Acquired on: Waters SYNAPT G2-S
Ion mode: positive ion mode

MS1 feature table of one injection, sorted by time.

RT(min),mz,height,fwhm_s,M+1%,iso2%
5.66,201.087,8.1e2,8,-,-
5.66,215.004,6.3e2,8,-,-
5.66,256.942,5.6e2,19,-,-
5.66,322.973,4.9e2,11,-,-
5.67,249.157,2.1e3,5,-,-
5.67,102.014,1.2e3,111,-,-
5.67,201.110,8.3e2,7,-,-
5.67,132.025,5.8e2,50,-,-
5.67,194.001,5.7e2,7,-,-
5.67,321.025,5.4e2,7,-,-
5.67,226.967,4.8e2,14,-,-
5.67,276.048,4.6e2,8,-,-
5.67,162.044,4.4e2,23,-,-
5.69,271.115,8.8e2,23,-,-
5.69,252.002,7.5e2,114,-,-
5.69,147.982,6.0e2,56,-,-
5.69,287.023,5.4e2,22,-,-
5.69,158.096,4.6e2,24,-,-
5.71,191.023,3.6e3,280,-,-
5.71,174.078,1.2e3,15,-,-
5.71,235.998,8.2e2,56,-,-
5.71,227.089,8.0e2,7,-,-
5.71,219.056,5.2e2,17,-,-
5.71,421.057,4.4e2,10,-,-
5.72,287.110,1.5e3,7,-,-
5.72,291.026,8.8e2,18,-,-
5.72,178.011,7.6e2,35,-,-
5.72,139.042,6.1e2,69,-,-
5.72,227.086,5.2e2,10,-,-
5.72,246.949,5.0e2,8,-,-
5.72,175.920,4.9e2,39,-,-
5.72,297.955,4.7e2,11,-,-
5.74,242.955,9.1e2,68,-,-
5.74,234.017,7.3e2,12,-,-
5.74,319.020,6.1e2,7,-,-
5.74,130.009,6.0e2,42,-,-
5.74,181.109,5.3e2,15,-,-
5.74,361.144,4.9e2,7,-,-
5.77,221.033,3.1e3,135,-,-
5.77,321.129,1.5e3,6,-,-
5.77,174.076,1.2e3,31,-,-
5.77,133.927,7.1e2,33,-,-
5.77,141.959,5.0e2,15,-,-
5.77,245.017,4.9e2,17,-,-
5.77,307.000,4.6e2,6,-,-
5.77,157.017,4.5e2,7,-,-
5.77,141.031,4.4e2,11,-,-
5.79,283.175,1.5e3,5,-,-
5.79,265.080,7.8e2,13,-,-
5.79,230.005,6.0e2,11,-,-
5.79,250.962,5.6e2,12,-,-
5.79,181.979,5.2e2,18,-,-
5.80,303.141,1.8e3,8,-,-
5.80,245.982,8.5e2,17,-,-
5.80,225.073,6.5e2,8,-,-
5.80,212.924,6.0e2,27,-,-
5.80,287.047,5.5e2,14,-,-
5.80,129.013,5.5e2,24,-,-
5.80,196.979,5.0e2,10,-,-
5.80,238.013,4.8e2,9,-,-
5.82,437.029,9.1e2,10,-,-
5.82,242.958,6.7e2,9,-,-
5.82,229.076,6.5e2,4,-,-
5.82,241.020,6.0e2,9,-,-
5.82,231.044,5.7e2,13,-,-
5.82,209.006,5.6e2,44,-,-
5.82,116.963,4.5e2,16,-,-
5.84,309.045,1.3e3,12,-,-
5.84,365.178,6.3e2,10,-,-
5.84,210.985,5.9e2,15,-,-
5.84,247.006,4.8e2,7,-,-
5.84,137.020,4.6e2,14,-,-
5.84,120.075,4.6e2,12,-,-
5.86,197.129,3.1e3,6,-,-
5.86,155.975,7.3e2,23,-,-
5.86,229.055,6.1e2,25,-,-
5.86,318.035,4.8e2,9,-,-
5.86,232.972,4.3e2,18,-,-
5.87,226.962,8.7e2,34,-,-
5.87,325.017,4.5e2,21,-,-
5.87,214.953,4.0e2,8,-,-
5.89,377.027,5.5e2,7,-,-
5.91,317.030,3.0e3,155,-,-
5.91,116.025,1.5e3,111,-,-
5.91,695.343,1.4e3,4,-,-
5.91,250.949,5.1e2,29,-,-
5.91,117.041,4.6e2,20,-,-
5.91,241.018,4.6e2,10,-,-
5.91,253.007,4.4e2,9,-,-
5.91,239.007,4.3e2,5,-,-
5.92,175.045,5.6e3,281,-,-
5.92,556.677,1.8e3,5,-,-
5.92,695.092,1.4e3,7,-,-
5.92,299.110,1.2e3,6,-,-
5.92,556.276,1.0e3,4,-,-
5.92,148.976,4.9e2,12,-,-
5.92,272.959,4.1e2,6,-,-
5.94,301.125,2.6e3,10,-,-
5.94,556.876,1.2e3,7,-,-
5.94,219.056,6.9e2,10,-,-
5.94,182.042,6.8e2,15,-,-
5.94,139.042,6.2e2,9,-,-
5.94,152.998,5.4e2,17,-,-
5.96,213.110,5.6e3,14,12,-
5.96,275.146,2.0e3,7,-,-
5.96,556.478,1.7e3,9,-,-
5.96,164.984,9.8e2,17,-,-
5.96,327.060,9.2e2,33,-,-
5.96,187.977,8.4e2,67,-,-
5.96,208.995,6.7e2,32,-,-
5.96,140.038,5.6e2,51,-,-
5.96,129.013,5.1e2,15,-,-
5.98,513.954,1.0e3,5,-,-
5.98,188.049,4.7e2,25,-,-
5.99,144.983,1.2e3,9,-,-
5.99,325.070,9.2e2,84,-,-
5.99,105.013,8.1e2,85,-,-
5.99,260.957,8.1e2,46,-,-
5.99,194.093,6.9e2,6,-,-
5.99,133.929,6.2e2,7,-,-
6.01,653.322,1.3e3,4,-,-
6.01,273.006,5.3e2,12,-,-
6.01,268.069,4.7e2,25,-,-
6.03,265.075,1.5e3,43,-,-
6.03,279.038,1.5e3,104,-,-
6.03,104.010,6.4e2,78,-,-
6.03,234.018,4.9e2,9,-,-
6.03,234.984,4.6e2,9,-,-
6.04,156.042,1.8e3,28,-,-
6.04,101.008,6.2e2,19,-,-
6.04,159.014,4.8e2,20,-,-
6.06,747.804,3.3e3,6,-,-
6.06,637.823,2.3e3,6,-,-
6.06,747.663,2.2e3,8,-,-
6.06,287.987,4.6e2,14,-,-
6.06,212.034,4.2e2,15,-,-
6.08,827.918,6.5e3,6,87,-
6.08,828.086,6.3e3,5,-,-
6.08,850.086,5.1e3,5,-,-
6.08,828.416,4.4e3,6,-,-
6.08,849.923,4.3e3,6,136,-
6.08,850.427,3.8e3,6,-,-
6.08,747.513,3.5e3,6,-,-
6.08,748.083,2.8e3,5,-,-
6.08,747.942,2.8e3,5,-,-
6.08,728.508,2.7e3,5,-,-
6.08,621.439,2.5e3,6,-,-
6.08,729.371,2.4e3,5,-,-
6.08,872.097,2.3e3,6,92,-
6.08,766.518,2.0e3,6,-,-
6.08,871.933,2.0e3,5,154,-
6.08,621.193,1.6e3,5,-,-
6.08,828.748,1.5e3,6,-,-
6.08,694.925,1.3e3,9,-,-
6.08,748.228,1.3e3,6,-,-
6.08,710.648,1.3e3,5,-,-
6.08,319.025,1.2e3,12,-,-
6.08,695.353,1.2e3,5,-,-
6.08,747.367,1.1e3,5,-,-
6.08,619.181,8.5e2,6,-,-
6.08,385.065,8.3e2,40,-,-
6.08,850.921,6.6e2,6,-,-
6.08,766.809,6.4e2,6,-,-
6.08,277.021,6.0e2,84,-,-
6.08,331.134,4.2e2,7,-,-
6.08,323.082,4.0e2,18,-,-
6.11,728.936,6.1e3,8,-,-
6.11,710.360,6.1e3,6,-,-
6.11,729.223,5.1e3,6,-,-
6.11,621.313,2.3e3,7,-,-
6.11,850.758,2.1e3,5,-,-
6.11,713.787,1.5e3,6,-,-
6.11,229.004,1.0e3,45,-,-
6.11,709.637,9.9e2,14,-,-
6.11,637.806,9.2e2,8,-,-
6.11,152.987,7.9e2,45,-,-
6.11,654.327,7.6e2,10,-,-
6.11,157.008,7.2e2,38,-,-
6.11,303.027,7.1e2,8,-,-
6.11,152.014,6.4e2,50,-,-
6.11,198.976,5.3e2,8,-,-
6.12,327.201,3.3e3,7,-,-
6.12,301.125,2.7e3,7,-,-
6.12,365.158,1.6e3,7,-,-
6.12,339.059,1.5e3,92,-,-
6.12,164.983,8.4e2,19,-,-
6.12,133.086,8.0e2,10,-,-
6.12,161.096,7.5e2,101,-,-
6.12,167.975,7.3e2,98,-,-
6.12,143.970,4.9e2,12,-,-
6.14,244.061,8.1e2,45,-,-
6.14,413.264,6.7e2,13,-,-
6.14,219.017,5.1e2,24,-,-
6.16,850.254,1.9e3,4,-,-
6.16,263.111,1.3e3,6,-,-
6.16,365.105,8.6e2,58,-,-
6.16,145.966,6.2e2,23,-,-
6.16,166.961,5.7e2,49,-,-
6.18,437.035,1.1e3,38,-,-
6.18,177.034,1.0e3,20,-,-
6.18,223.093,4.9e2,16,-,-
6.19,245.136,1.5e3,15,-,-
6.21,259.024,1.2e3,43,-,-
6.21,287.145,1.1e3,10,-,-
6.21,354.023,8.0e2,64,-,-
6.21,136.025,6.7e2,71,-,-
6.23,220.037,1.4e3,62,-,-
6.24,724.798,6.6e3,6,-,-
6.24,618.196,5.6e3,5,-,-
6.24,617.818,5.4e3,5,68,-
6.24,634.326,5.0e3,5,87,-
6.24,845.426,4.5e3,4,130,-
6.24,823.423,4.4e3,4,117,-
6.24,743.805,3.9e3,4,-,-
6.24,705.792,3.3e3,6,36,-
6.24,724.654,2.8e3,4,-,-
6.24,744.090,2.7e3,7,-,-
6.24,651.079,2.3e3,6,-,-
6.24,650.830,2.3e3,7,-,-
6.24,823.254,2.3e3,4,69,-
6.24,867.437,2.0e3,4,135,-
6.24,744.236,1.9e3,4,-,-
6.24,762.810,1.6e3,4,-,-
6.24,260.958,9.4e2,20,-,-
6.24,184.950,7.8e2,11,-,-
6.24,762.666,7.7e2,5,-,-
6.24,133.928,6.1e2,13,-,-
6.24,276.932,6.0e2,39,-,-
6.24,667.585,5.9e2,8,-,-
6.26,823.589,6.1e3,6,-,-
6.26,845.602,4.8e3,5,89,-
6.26,706.507,4.7e3,5,-,-
6.26,725.371,4.5e3,5,-,-
6.26,634.700,4.2e3,6,-,-
6.26,823.925,3.8e3,6,-,-
6.26,743.945,3.7e3,6,-,-
6.26,650.953,3.0e3,5,-,-
6.26,706.654,2.9e3,5,-,-
6.26,618.447,2.3e3,4,-,-
6.26,651.206,2.0e3,5,-,-
6.26,988.110,1.6e3,7,-,-
6.26,867.944,1.5e3,5,-,-
6.26,634.197,1.4e3,6,-,-
6.26,743.518,1.3e3,6,-,-
6.26,357.113,1.2e3,11,-,-
6.26,867.273,9.0e2,4,134,-
6.26,303.026,8.4e2,14,-,-
6.26,313.125,7.2e2,24,-,-
6.26,230.006,5.7e2,26,-,-
6.26,133.007,4.4e2,9,-,-
6.28,634.578,3.8e3,7,-,-
6.28,209.006,6.7e2,14,-,-
6.28,122.013,6.3e2,38,-,-
6.28,219.057,5.8e2,8,-,-
6.28,137.019,4.8e2,8,-,-
6.30,252.120,1.0e3,8,-,-
6.30,141.031,5.8e2,17,-,-
6.30,159.024,4.9e2,18,-,-
6.31,162.031,2.8e3,206,-,-
6.31,173.079,1.1e3,48,-,-
6.31,133.081,9.8e2,11,-,-
6.31,168.975,5.6e2,11,-,-
6.33,198.989,1.2e3,126,-,-
6.33,319.025,1.1e3,6,-,-
6.33,379.033,7.4e2,13,-,-
6.33,171.149,6.7e2,22,-,-
6.33,211.007,6.3e2,14,-,-
6.33,241.020,5.2e2,7,-,-
6.35,213.109,2.5e3,7,-,-
6.35,289.161,1.6e3,4,-,-
6.35,176.046,1.4e3,59,-,-
6.35,291.023,1.1e3,56,-,-
6.35,231.017,6.1e2,71,-,-
6.35,188.961,4.9e2,8,-,-
6.36,319.171,1.9e3,7,-,-
6.36,417.136,1.6e3,15,-,-
6.36,291.044,1.1e3,72,-,-
6.36,632.192,1.0e3,8,-,-
6.36,100.991,7.2e2,68,-,-
6.38,235.998,7.9e2,32,-,-
6.38,313.121,7.5e2,4,-,-
6.40,154.967,7.1e2,42,-,-
6.40,166.961,5.5e2,17,-,-
6.40,162.044,5.1e2,13,-,-
6.40,209.005,5.0e2,12,-,-
6.40,311.935,5.0e2,12,-,-
6.40,212.034,5.0e2,15,-,-
6.40,140.038,4.2e2,11,-,-
6.42,371.227,3.8e3,6,-,-
6.42,153.040,6.9e2,25,-,-
6.42,705.941,5.7e2,8,-,-
6.42,253.105,5.0e2,5,-,-
6.44,189.007,5.4e3,254,-,-
6.44,205.987,2.3e3,169,-,-
6.44,409.181,2.0e3,5,-,-
6.44,249.054,1.5e3,36,-,-
6.44,388.252,1.2e3,6,-,-
6.44,122.013,8.1e2,16,-,-
6.44,139.042,6.8e2,37,-,-
6.44,155.974,6.3e2,19,-,-
6.44,193.997,6.0e2,27,-,-
6.44,152.999,5.1e2,15,-,-
6.46,171.100,5.9e2,33,-,-
6.46,273.006,5.6e2,10,-,-
6.48,223.094,2.2e3,5,-,-
6.48,265.071,7.7e2,7,-,-
6.48,214.056,7.1e2,45,-,-
6.48,231.044,6.5e2,9,-,-
6.48,194.118,6.2e2,10,-,-
6.48,147.981,5.8e2,36,-,-
6.48,141.959,4.1e2,8,-,-
6.50,251.043,2.3e3,94,-,-
6.50,379.030,1.1e3,37,-,-
6.50,152.986,9.0e2,29,-,-
6.50,194.990,8.8e2,26,-,-
6.50,113.940,7.1e2,24,-,-
6.50,214.952,5.6e2,15,-,-
6.51,263.992,1.1e3,93,-,-
6.51,132.006,9.8e2,60,-,-
6.51,413.264,8.8e2,11,-,-
6.51,156.022,4.6e2,9,-,-
6.53,257.147,2.5e3,190,-,-
6.53,325.069,9.4e2,17,-,-
6.53,133.927,8.1e2,25,-,-
6.55,155.019,1.7e3,122,-,-
6.55,252.003,8.1e2,48,-,-
6.55,235.999,6.7e2,20,-,-
6.55,168.975,5.6e2,10,-,-
6.56,177.992,8.6e2,45,-,-
6.56,245.983,7.4e2,46,-,-
6.56,164.983,7.2e2,15,-,-
6.56,178.011,5.8e2,20,-,-
6.56,100.957,4.8e2,5,-,-
6.58,260.954,9.3e2,13,-,-
6.58,118.087,8.8e2,86,-,-
6.58,129.004,5.9e2,73,-,-
6.58,129.013,5.4e2,10,-,-
6.60,289.162,2.1e3,9,-,-
6.62,309.048,1.6e3,128,-,-
6.62,354.024,7.0e2,10,-,-
6.62,277.022,6.8e2,26,-,-
6.62,256.941,6.0e2,8,-,-
6.63,339.061,1.4e3,7,-,-
6.63,291.044,1.3e3,26,-,-
6.63,157.069,7.7e2,85,-,-
6.63,101.008,5.0e2,17,-,-
6.65,260.958,1.2e3,23,-,-
6.65,130.966,8.5e2,32,-,-
6.65,305.156,6.4e2,8,-,-
6.67,174.991,1.5e3,74,-,-
6.67,198.975,5.4e2,8,-,-
6.68,432.279,3.1e3,5,-,-
6.68,349.163,1.5e3,4,-,-
6.68,113.009,1.2e3,23,-,-
6.68,363.197,9.7e2,4,-,-
6.68,497.255,7.5e2,4,-,-
6.68,224.052,6.7e2,5,-,-
6.70,415.252,3.6e3,6,-,-
6.70,453.209,2.4e3,5,-,-
6.70,226.963,5.4e2,12,-,-
6.72,152.023,1.1e3,52,-,-
6.72,313.125,7.5e2,6,-,-
6.72,244.061,6.1e2,8,-,-
6.74,244.981,1.3e3,80,-,-
6.74,279.038,1.3e3,52,-,-
6.74,259.025,1.2e3,29,-,-
6.75,285.040,9.7e2,25,-,-
6.78,110.010,1.2e3,59,-,-
6.78,228.083,9.6e2,105,-,-
6.80,377.032,1.0e3,71,-,-
6.80,327.059,1.0e3,36,-,-
6.82,317.030,3.2e3,88,-,-
6.83,249.028,1.3e3,71,-,-
6.83,224.984,1.0e3,58,-,-
6.85,158.997,1.4e3,28,-,-
6.88,245.136,1.1e3,7,-,-
6.88,127.025,7.0e2,9,-,-
6.90,459.277,3.3e3,5,-,-
6.92,476.303,3.8e3,5,-,-
6.92,682.337,3.1e3,4,-,-
6.92,291.023,9.3e2,9,-,-
6.94,784.192,4.7e3,6,-,-
6.94,654.160,3.5e3,4,-,-
6.94,138.040,2.8e3,171,-,-
6.94,784.993,2.4e3,3,-,-
6.94,333.188,1.5e3,6,-,-
6.94,413.264,8.8e2,18,-,-
6.95,784.389,4.8e3,5,-,-
6.95,653.492,3.0e3,6,-,-
6.95,560.566,2.0e3,5,-,-
6.95,112.956,1.1e3,56,-,-
6.97,163.027,2.4e3,244,-,-
6.99,140.069,5.0e3,244,-,-
6.99,783.984,2.2e3,5,-,-
7.00,178.123,1.3e3,96,-,-
7.02,219.035,6.1e3,237,-,-
7.02,679.333,1.4e3,6,-,-
7.02,144.981,1.3e3,120,-,-
7.04,780.788,3.5e3,5,-,-
7.04,650.657,3.2e3,6,65,-
